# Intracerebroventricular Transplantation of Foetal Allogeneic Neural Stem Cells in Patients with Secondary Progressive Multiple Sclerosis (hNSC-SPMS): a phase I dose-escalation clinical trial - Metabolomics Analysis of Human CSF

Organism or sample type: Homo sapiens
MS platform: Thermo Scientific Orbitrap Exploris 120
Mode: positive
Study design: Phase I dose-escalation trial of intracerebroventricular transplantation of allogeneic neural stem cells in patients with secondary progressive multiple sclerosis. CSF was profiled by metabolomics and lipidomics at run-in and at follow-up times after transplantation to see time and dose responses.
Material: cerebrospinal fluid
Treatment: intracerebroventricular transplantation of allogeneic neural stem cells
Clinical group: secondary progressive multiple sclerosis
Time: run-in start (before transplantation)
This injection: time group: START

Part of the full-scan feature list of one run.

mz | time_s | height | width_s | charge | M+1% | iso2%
393.8321 | 131 | 4.1e4 | 3 | - | - | -
381.3296 | 131 | 4.0e4 | 5 | - | - | -
295.1904 | 132 | 6.4e5 | 1 | - | - | -
121.9663 | 132 | 1.4e5 | 8 | - | - | -
350.3417 | 132 | 6.3e4 | 3 | - | - | -
83.0605 | 132 | 6.9e5 | 1 | - | - | -
124.0870 | 132 | 5.6e5 | 1 | - | - | -
80.0495 | 132 | 2.7e5 | 5 | - | - | -
889.2334 | 132 | 1.4e5 | 11 | 1 | 77 | 71
227.2005 | 132 | 9.4e4 | 1 | - | - | -
100.1123 | 132 | 7.2e4 | 4 | - | - | -
69.0447 | 132 | 7.1e4 | 4 | - | - | -
95.0605 | 132 | 6.3e4 | 5 | - | - | -
145.0495 | 132 | 5.9e4 | 2 | - | - | -
852.2304 | 132 | 4.4e4 | 3 | 1 | 72 | 54
343.2665 | 132 | 4.0e4 | 5 | - | - | -
167.1251 | 132 | 5.8e5 | 1 | - | - | -
172.1695 | 132 | 2.0e5 | 1 | - | - | -
171.1379 | 132 | 1.4e5 | 1 | - | - | -
99.0138 | 132 | 8.8e4 | 2 | - | - | -
199.1229 | 132 | 8.0e4 | 2 | - | - | -
117.0523 | 132 | 5.5e4 | 1 | - | - | -
180.1203 | 132 | 5.1e4 | 1 | - | - | -
465.1275 | 132 | 4.1e4 | 4 | - | - | -
118.0497 | 132 | 3.7e4 | 2 | - | - | -
423.1991 | 133 | 4.0e5 | 1 | - | - | -
704.1934 | 133 | 1.9e5 | 4 | 1 | 54 | 40
298.3469 | 133 | 1.2e5 | 2 | - | - | -
373.2949 | 133 | 9.9e4 | 1 | - | - | -
90.0084 | 133 | 8.6e4 | 1 | - | - | -
669.1562 | 133 | 8.0e4 | 4 | 1 | 62 | 44
221.0995 | 133 | 4.4e4 | 2 | - | - | -
313.2373 | 133 | 3.9e4 | 3 | - | - | -
413.2875 | 133 | 4.4e5 | 1 | - | - | -
496.3400 | 133 | 1.4e5 | 5 | - | - | -
780.1916 | 133 | 1.1e5 | 4 | - | - | -
420.8851 | 133 | 9.9e4 | 14 | - | - | -
857.1858 | 133 | 5.2e4 | 5 | - | - | -
114.0735 | 133 | 6.7e5 | 1 | - | - | -
149.0449 | 133 | 2.2e5 | 1 | - | - | -
709.1478 | 133 | 1.6e5 | 5 | 1 | 72 | 40
99.0139 | 133 | 1.1e5 | 2 | - | - | -
174.1277 | 133 | 1.1e5 | 9 | - | - | -
201.1849 | 133 | 1.0e5 | 1 | - | - | -
218.9197 | 133 | 9.8e4 | 11 | - | - | -
172.9563 | 133 | 5.5e4 | 7 | - | - | -
77.9988 | 133 | 4.9e4 | 4 | - | - | -
786.1838 | 133 | 4.3e4 | 4 | - | - | -
113.0711 | 133 | 5.8e5 | 2 | - | - | -
83.0605 | 133 | 5.1e5 | 2 | - | - | -
167.0554 | 133 | 2.5e5 | 1 | - | - | -
179.1067 | 133 | 2.0e5 | 1 | - | - | -
110.0715 | 133 | 1.5e5 | 4 | - | - | -
101.0711 | 133 | 1.4e5 | 4 | - | - | -
190.0714 | 133 | 1.4e5 | 1 | - | - | -
785.1469 | 133 | 1.1e5 | 5 | 1 | 70 | 50
372.8818 | 133 | 1.1e5 | 4 | - | - | -
189.0917 | 133 | 8.7e4 | 1 | - | - | -
209.9460 | 133 | 6.9e4 | 4 | - | - | -
797.1625 | 133 | 4.5e4 | 4 | 1 | 72 | 68
508.8567 | 133 | 4.2e4 | 5 | - | - | -
284.9102 | 133 | 3.8e4 | 3 | - | - | -
124.0871 | 134 | 4.6e5 | 2 | 1 | 7 | -
250.1186 | 134 | 1.9e5 | 1 | - | - | -
305.1723 | 134 | 1.8e5 | 1 | - | - | -
137.1325 | 134 | 1.7e5 | 1 | - | - | -
90.0085 | 134 | 9.0e4 | 2 | - | - | -
947.1987 | 134 | 8.0e4 | 5 | - | - | -
344.2069 | 134 | 7.5e4 | 1 | - | - | -
111.5220 | 134 | 6.4e4 | 4 | - | - | -
125.0711 | 134 | 5.3e4 | 2 | - | - | -
196.1695 | 134 | 3.8e4 | 1 | - | - | -
101.0348 | 134 | 7.1e4 | 2 | - | - | -
371.2770 | 134 | 5.5e4 | 2 | - | - | -
151.0979 | 134 | 3.9e4 | 3 | - | - | -
241.1435 | 134 | 6.1e5 | 1 | 1 | 14 | -
346.2225 | 134 | 3.7e5 | 2 | 1 | 18 | -
227.1278 | 134 | 2.1e5 | 1 | - | - | -
195.1015 | 134 | 1.1e5 | 1 | - | - | -
411.2719 | 134 | 9.8e4 | 3 | 1 | 28 | -
352.8976 | 134 | 9.7e4 | 14 | - | - | -
440.8693 | 134 | 9.2e4 | 5 | - | - | -
339.1204 | 134 | 6.3e4 | 2 | - | - | -
198.5588 | 134 | 6.1e4 | 1 | - | - | -
360.2147 | 134 | 4.5e4 | 2 | - | - | -
209.1899 | 134 | 4.4e4 | 1 | - | - | -
212.2009 | 134 | 4.4e5 | 1 | - | - | -
99.0555 | 134 | 3.6e5 | 2 | - | - | -
369.2612 | 134 | 3.1e5 | 1 | 1 | 18 | -
451.2093 | 134 | 3.1e5 | 1 | 1 | 23 | -
423.1991 | 134 | 2.3e5 | 1 | - | - | -
435.1778 | 134 | 1.6e5 | 2 | - | - | -
327.2143 | 134 | 1.5e5 | 9 | 1 | 23 | -
329.2686 | 134 | 1.4e5 | 1 | - | - | -
353.2299 | 134 | 1.4e5 | 3 | 1 | 21 | -
945.1999 | 134 | 1.0e5 | 5 | 1 | 68 | -
179.0927 | 134 | 9.0e4 | 3 | - | - | -
446.2538 | 134 | 8.3e4 | 1 | - | - | -
333.0650 | 134 | 7.5e4 | 1 | - | - | -
429.2272 | 134 | 7.0e4 | 1 | - | - | -
